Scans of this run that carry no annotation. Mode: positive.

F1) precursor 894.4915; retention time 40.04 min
69.0707 43
210.0764 999
211.0799 37
225.0661 259
242.1026 169
375.3047 45

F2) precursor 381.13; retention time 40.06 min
69.0707 33
105.0340 999
134.0603 365
147.0443 38
235.0759 33
249.0662 948
313.0707 52
325.0708 134
338.1286 46
364.1081 138

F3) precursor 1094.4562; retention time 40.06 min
173.0966 158
184.1126 181
208.0762 172
212.1074 293
367.1074 194
371.1029 317
391.1457 122
407.1396 285
419.1411 124
423.1365 249
424.1422 115
425.1512 161
434.1270 376
435.1353 646
437.1518 129
445.1565 150
452.1379 999
453.1451 690
463.1670 212
465.1459 142
503.1978 165
521.2085 391

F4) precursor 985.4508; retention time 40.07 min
106.0291 81
120.0447 92
134.0966 80
175.1120 999
176.1153 483
177.1184 79
184.1124 67
208.0758 235
224.1070 87
234.0914 65
250.0864 96
367.1069 81
406.1313 92
407.1391 153
423.1338 108
434.1360 174
435.1355 213
452.1384 152
453.1451 67
465.1454 61
503.1985 153
521.2072 83

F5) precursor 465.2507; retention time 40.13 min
86.0971 252
120.0448 56
134.0967 999
135.0999 47
162.0916 71
163.0868 64
191.0817 122
210.0764 34
281.1288 43

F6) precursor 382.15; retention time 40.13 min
105.0340 999
106.0374 61
134.0603 393
147.0443 88
249.0662 865
250.0696 118
323.1178 42
325.0707 218
326.0740 122
338.1285 44
351.1128 63
364.1082 118
382.1555 180

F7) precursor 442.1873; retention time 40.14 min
175.1119 999
176.1151 65
203.0342 58
275.0703 33
281.0808 34
307.0963 146
309.0757 40
331.1327 148
389.1391 32
393.1334 47

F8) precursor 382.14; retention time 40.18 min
69.0707 35
105.0340 999
106.0373 37
121.0652 60
134.0603 381
134.0966 44
147.0443 274
148.0474 38
149.0236 53
177.0184 52
249.0662 908
250.0697 82
269.0814 35
313.0710 37
323.1178 66
325.0706 643
326.0740 254
338.1286 43
351.1127 148
364.1080 114

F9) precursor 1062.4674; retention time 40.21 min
170.0603 92
182.0966 71
184.1123 72
208.0760 679
234.0916 66
341.0921 65
379.1080 94
381.0867 65
391.1445 146
393.1236 144
408.1484 67
409.1552 186
419.1399 403
421.1553 123
431.1401 111
436.1426 570
437.1505 808
438.1542 135
449.1504 344
487.2038 94
505.2130 999
506.2167 150

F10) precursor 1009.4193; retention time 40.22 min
170.0602 200
175.1119 223
184.1123 205
208.0759 981
234.0919 188
341.0924 186
381.0864 236
382.0926 130
391.1433 235
393.1240 262
401.1292 171
409.1543 294
419.1399 641
420.1438 135
421.1553 129
431.1395 138
436.1422 979
437.1501 999
438.1540 163
449.1502 426
487.2336 336
505.2127 631

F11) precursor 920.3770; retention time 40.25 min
170.0601 97
184.1121 115
208.0759 823
210.0764 102
234.0913 81
325.0705 321
341.0913 83
381.1337 232
382.1561 113
391.1442 126
393.1235 175
409.1556 181
419.1399 401
421.1550 104
431.1392 139
436.1425 583
437.1503 790
438.1538 127
449.1504 363
487.2025 100
505.2129 999
506.2163 164

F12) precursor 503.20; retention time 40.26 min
83.0499 75
175.1119 170
176.1152 142
182.0966 376
184.1123 118
194.0967 174
196.1123 251
206.0968 91
208.0759 999
209.0790 89
222.0915 313
224.1071 353
234.0915 438
250.0865 201
262.0864 101
406.1317 153
407.1390 196
435.1342 73
447.1349 101
448.1409 92
485.1868 79
503.1974 178

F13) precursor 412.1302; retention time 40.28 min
105.0340 152
146.0239 34
249.0661 999
250.0698 82
352.1081 64
380.1034 282
381.1068 34

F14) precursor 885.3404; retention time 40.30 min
69.0708 216
170.0600 186
182.0969 169
184.1124 191
196.1127 126
208.0761 999
234.0918 219
341.0924 136
365.1284 112
379.1075 138
381.0882 139
391.1447 239
393.1242 245
401.1296 151
409.1555 181
419.1400 576
421.1561 110
431.1398 125
436.1429 849
437.1506 779
449.1507 304
505.2131 483

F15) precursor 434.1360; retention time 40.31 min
78.0346 80
96.0450 66
106.0293 999
120.0448 425
416.1247 159
434.1359 92

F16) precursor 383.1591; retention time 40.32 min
105.0340 999
106.0373 157
121.0651 42
134.0602 408
134.0966 96
135.0635 63
147.0442 203
148.0474 132
249.0660 828
250.0695 286
307.1231 44
323.1177 158
324.1213 56
325.0704 141
326.0739 704
327.0764 248
351.1126 253
352.1161 126
364.1077 82
365.1113 56
366.1239 43
383.1586 378

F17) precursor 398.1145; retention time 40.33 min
95.0497 35
105.0340 999
106.0374 34
120.0448 93
132.0810 42
147.0441 82
249.0660 235
323.1174 41
324.3263 37
325.0706 263
341.0654 106
342.9447 61
353.0914 81
380.1033 56
381.1327 53
382.1551 195

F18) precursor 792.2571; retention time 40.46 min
105.0340 155
146.0241 34
249.0662 786
250.0699 52
325.0709 78
352.1075 78
380.1031 999
381.1071 134

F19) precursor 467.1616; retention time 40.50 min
69.0707 225
86.0972 59
134.0966 126
135.1000 89
156.0446 62
158.0603 56
173.0965 113
174.0998 81
175.1119 71
210.0763 907
211.0799 181
222.0915 60
225.0661 415
226.0694 89
327.1125 266
333.0767 92
343.1076 201
355.1076 206
371.1027 999
372.1060 186
375.1230 87
383.1027 128

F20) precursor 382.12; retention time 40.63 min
69.0707 56
105.0341 581
121.0652 80
134.0604 222
147.0443 411
148.0474 52
149.0236 77
177.0185 87
249.0663 514
250.0701 49
269.0813 53
313.0707 38
325.0707 999
326.0742 419
364.1080 62
382.1182 160

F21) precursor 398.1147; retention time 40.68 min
95.0862 33
105.0341 999
106.0374 38
109.1019 40
120.0448 84
123.0809 34
132.0813 50
147.0443 51
249.0664 211
261.0668 37
325.0705 195
341.0655 58
342.9464 37
353.0917 61
380.1022 50
381.1341 39

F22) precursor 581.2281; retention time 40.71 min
69.0707 378
182.0966 325
184.1124 329
194.0602 258
212.1076 222
250.0870 217
355.1084 218
367.1085 372
370.0933 225
371.1023 684
381.0883 210
383.1037 415
407.1395 599
423.1345 273
434.1274 298
435.1347 578
449.1512 999
450.1541 240
452.1380 505
453.1455 241
463.1660 318
521.2072 237

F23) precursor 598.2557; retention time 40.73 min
69.0707 241
250.0863 285
288.1959 324
367.1071 212
395.1029 276
407.1397 452
419.1392 319
423.1349 427
425.1499 263
434.1273 454
435.1348 986
436.1383 213
445.1558 261
447.1346 283
449.1505 247
452.1375 999
453.1449 883
454.1484 211
463.1661 607
465.1451 322
503.1982 269
521.2076 633

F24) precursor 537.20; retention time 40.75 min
69.0707 126
83.0499 107
158.0602 69
170.0967 51
182.0969 75
184.1124 220
208.0761 81
212.1073 174
250.0866 63
299.0616 51
327.1128 89
353.0919 120
355.1075 107
369.0870 150
371.1029 408
381.0872 333
382.0914 56
383.1026 123
397.0826 999
398.0858 124
449.1505 65
465.1453 59

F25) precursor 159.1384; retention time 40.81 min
59.0501 999
60.0534 34
95.0863 79
102.0920 125
114.0918 43

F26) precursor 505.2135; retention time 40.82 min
69.0708 396
170.0606 278
182.0970 253
184.1126 199
208.0763 999
222.0919 160
224.1078 152
234.0920 316
341.0922 230
365.1288 196
373.1345 135
381.0876 287
391.1451 360
393.1245 271
401.1294 155
409.1561 197
419.1406 646
420.1454 142
436.1434 741
437.1504 632
449.1512 216
505.2141 226

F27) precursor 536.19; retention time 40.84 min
55.0552 56
69.0707 57
83.0499 999
84.0533 83
149.0453 41
158.0603 50
170.0967 54
182.0971 49
184.0761 51
184.1124 90
208.0764 42
210.0553 63
212.1075 73
222.0919 39
250.0868 76
281.0523 39
299.0619 72
369.0879 42
371.1027 151
381.0875 120
397.0826 366
435.1343 41

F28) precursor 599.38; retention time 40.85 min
69.0707 292
86.0972 342
270.1857 365
288.1962 922
367.1080 269
387.2280 275
407.1396 330
408.1437 242
419.1401 264
423.1344 257
424.1393 238
434.1277 290
435.1342 799
436.1383 699
452.1380 688
453.1437 999
454.1488 581
463.1664 406
464.1698 432
465.1449 258
521.2086 356
522.2114 415

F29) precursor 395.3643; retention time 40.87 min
69.0707 26
81.0706 23
95.0862 30
97.0654 25
109.1016 24
121.1015 22
123.0809 27
152.0708 30
173.1328 26
180.1747 33
193.1228 20
197.2015 401
198.2047 30
233.1539 42
377.3528 644
378.3563 97
395.3638 999

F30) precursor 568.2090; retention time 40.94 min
72.0816 100
83.0499 127
175.1120 74
182.0967 86
184.1124 243
212.1074 106
270.1858 192
341.2213 119
369.2174 88
369.2535 67
407.1402 69
419.1394 110
420.1469 79
434.1272 198
435.1348 999
436.1408 388
447.1346 129
448.1425 180
449.1466 112
487.2017 197
503.1971 932
504.2034 526

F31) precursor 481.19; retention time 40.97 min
69.0707 405
158.0602 253
170.0602 105
175.1119 263
210.0552 243
215.0704 999
243.0654 542
255.0654 185
261.0760 267
337.0703 129
339.1123 139
341.1279 100
361.1794 193
365.1022 173
367.1075 424
367.2631 164
377.1028 134
379.1905 183
383.1028 109
385.1185 162
393.1333 125
463.1757 106

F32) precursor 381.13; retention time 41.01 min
105.0340 999
134.0603 391
147.0443 133
249.0662 948
325.0708 416
326.0741 55
338.1287 47
364.1082 129

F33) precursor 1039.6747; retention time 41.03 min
86.0971 74
104.1075 735
184.0736 999
502.3301 125
520.3408 178

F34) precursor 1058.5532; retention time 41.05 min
86.0971 88
104.1076 746
125.0002 31
184.0736 999
502.3299 106
520.3413 130

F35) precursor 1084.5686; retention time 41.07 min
86.0971 74
104.1076 669
125.0002 30
184.0736 999
502.3299 106
520.3405 125

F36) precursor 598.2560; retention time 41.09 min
69.0707 236
184.1123 177
288.1962 299
367.1083 293
371.1032 366
383.1029 206
395.1042 193
407.1396 285
419.1403 218
423.1347 229
434.1274 278
435.1353 618
445.1564 187
447.1353 176
449.1505 999
450.1542 273
452.1378 660
453.1448 691
463.1663 451
465.1459 277
503.1962 198
521.2072 477

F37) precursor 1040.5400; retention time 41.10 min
86.0971 86
104.1075 772
105.1109 36
184.0736 999
185.0770 41
502.3301 113
520.3408 162
521.3444 44

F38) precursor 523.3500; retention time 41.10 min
60.0817 45
69.0707 44
86.0972 146
87.1005 48
104.1076 885
105.1109 306
106.1113 36
125.0003 39
184.0737 999
184.1124 82
185.0771 414
186.0780 305
187.0812 36
212.1074 65
504.3358 43

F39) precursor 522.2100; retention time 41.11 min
60.0817 36
86.0971 109
104.1076 725
105.1109 176
125.0002 37
184.0737 999
185.0771 262
186.0780 41
503.3337 42

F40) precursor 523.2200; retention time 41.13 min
60.0816 45
69.0707 43
86.0971 142
87.1005 36
104.1075 872
105.1108 287
106.1111 40
125.0002 45
184.0736 999
184.1123 48
185.0770 416
186.0778 298
212.1073 34
504.3360 49

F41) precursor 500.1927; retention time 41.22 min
83.0499 61
121.0653 45
123.0809 48
173.0962 52
175.1121 999
176.1152 70
184.0758 71
184.1124 148
185.1159 39
186.0554 92
191.1068 53
247.0759 43
263.0707 109
277.0862 45
291.0659 96
295.0972 58
309.1122 38
323.0916 47
351.0866 39
365.1023 110
367.0817 39
427.1042 54

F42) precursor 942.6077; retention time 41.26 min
86.0971 72
104.1075 803
184.0735 999
225.0661 47
502.3300 93
520.3405 135

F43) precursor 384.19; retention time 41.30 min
105.0340 999
106.0374 447
134.0603 350
135.0636 197
185.1205 63
249.0662 768
250.0698 767
251.0728 143
261.0666 59
266.0927 46
278.0926 174
306.1599 47
308.1761 287
316.1295 46
323.1180 96
328.1304 44
334.1548 62
339.1316 45
365.1115 119
366.1244 392
366.1810 93
367.1284 60

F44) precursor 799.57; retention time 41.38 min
86.0971 59
184.0736 999
185.0770 65
225.0661 651
226.0697 160

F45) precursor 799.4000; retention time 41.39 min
86.0972 55
184.0737 999
185.0771 51
225.0662 619
226.0697 124

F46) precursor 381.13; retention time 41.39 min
95.0498 34
105.0340 999
134.0603 345
147.0442 84
249.0662 918
325.0707 231
326.0740 33
338.1287 45
364.1082 123

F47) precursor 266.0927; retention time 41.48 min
121.0287 36
149.0599 49
225.0660 999
226.0695 72
249.0661 492
250.0696 42
266.0927 213

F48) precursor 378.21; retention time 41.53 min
120.0448 40
225.0663 634
226.0692 999
227.0720 215

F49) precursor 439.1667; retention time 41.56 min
69.0707 193
105.0341 32
158.0602 47
299.1182 44
327.1128 290
328.1158 46
342.1001 31
343.1076 222
344.1106 32
355.1077 194
356.1106 31
370.0950 101
371.1026 999
372.1062 161
383.1030 156
384.1064 33
439.1662 54

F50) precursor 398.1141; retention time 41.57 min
95.0861 31
105.0341 999
106.0374 40
109.1018 37
120.0448 91
123.0808 45
132.0811 47
146.0602 32
249.0662 194
292.1082 42
296.2947 135
353.0924 68
380.1041 54
398.1118 62

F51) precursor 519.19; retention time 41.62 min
83.0499 66
86.0971 85
104.1075 678
168.0810 72
182.0968 74
184.0736 999
208.0760 40
210.0917 120
502.3298 45

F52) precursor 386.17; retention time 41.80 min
69.0707 31
95.0862 31
100.0036 41
130.0655 41
132.0295 257
160.0760 39
185.0714 110
186.1281 82
198.1282 999
199.1316 80
256.1336 204
351.2686 45

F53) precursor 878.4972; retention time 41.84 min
69.0707 70
157.1015 37
159.1167 40
184.0735 58
210.0764 999
225.0662 353
242.1026 139
377.3206 142

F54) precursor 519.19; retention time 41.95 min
83.0499 646
104.1075 112
167.0731 49
168.0811 612
169.0844 40
182.0968 563
183.1001 38
184.0738 185
184.1125 38
196.0396 34
196.1128 38
208.0759 78
210.0917 999
211.0952 76
222.0921 40
224.1074 55
234.0916 47
250.0868 53
299.0624 34
308.0920 35
419.1404 40
437.1507 54

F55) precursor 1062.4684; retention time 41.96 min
130.0654 32
170.0966 127
184.1123 518
185.1155 38
186.1278 43
212.1072 999
213.1107 69
242.0450 79
270.0399 124
282.0401 62
294.1129 43
355.1079 46
367.1075 33
383.1028 46
451.1661 56

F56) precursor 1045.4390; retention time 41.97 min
130.0655 36
158.0602 35
170.0602 48
170.0966 149
184.1123 750
185.1154 65
186.1280 54
212.1072 999
213.1108 101
224.1076 36
226.0500 49
242.0449 123
270.0400 141
282.0398 58
355.1079 42
367.1080 36
382.0943 34
383.1023 53
387.0980 45
437.1501 52
451.1657 44
455.1618 45

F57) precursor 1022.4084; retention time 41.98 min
175.1120 999
176.1154 56
184.1124 119
212.1073 249
270.0399 38

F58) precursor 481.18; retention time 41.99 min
69.0707 152
155.0857 47
158.0602 40
173.0964 331
175.1121 71
327.1129 197
337.0705 65
343.1079 87
349.0704 71
355.1077 268
356.1111 46
370.0950 109
371.1027 999
372.1063 141
381.0876 67
383.1028 250
384.1058 44
393.1333 58
397.1188 76
421.1550 89
438.1544 38
439.1660 124

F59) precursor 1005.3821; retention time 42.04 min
170.0606 34
170.0967 145
175.1121 140
184.1124 633
185.1155 42
186.1283 32
212.1074 999
213.1106 80
226.0503 45
242.0452 83
270.0403 114
282.0400 50
294.1130 34
355.1075 44
371.1021 63
372.1069 50
383.1036 46

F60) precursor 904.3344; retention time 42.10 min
105.0340 462
134.0603 115
170.0966 62
175.1120 118
184.1124 269
212.1073 467
242.0452 63
249.0662 457
270.0398 59
364.1083 46
382.1187 999
383.1225 59

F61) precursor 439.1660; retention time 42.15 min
69.0707 238
105.0340 78
123.0808 42
169.0610 110
175.1120 51
189.0911 62
251.1671 50
299.1185 39
327.1127 355
328.1152 61
337.1768 41
343.1078 225
355.1077 198
356.1117 42
370.0949 112
371.1026 999
372.1060 195
383.1026 164
384.1065 39
397.1193 47
421.2740 55
439.1651 106

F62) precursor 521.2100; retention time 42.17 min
83.0499 999
84.0532 35
170.0967 32
184.1124 209
212.1073 153
371.1024 43

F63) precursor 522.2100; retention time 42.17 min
69.0706 52
83.0498 249
130.0653 35
158.0602 37
170.0602 63
170.0965 184
184.1122 983
186.1278 45
212.1070 999
214.0499 53
224.1071 37
226.0499 50
242.0449 181
254.0449 33
270.0397 129
282.0397 60

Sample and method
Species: Aspergillus terreus
Mass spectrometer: Q Exactive
Data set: FAC-MS A terreus
Tags: FAC-MS
Repository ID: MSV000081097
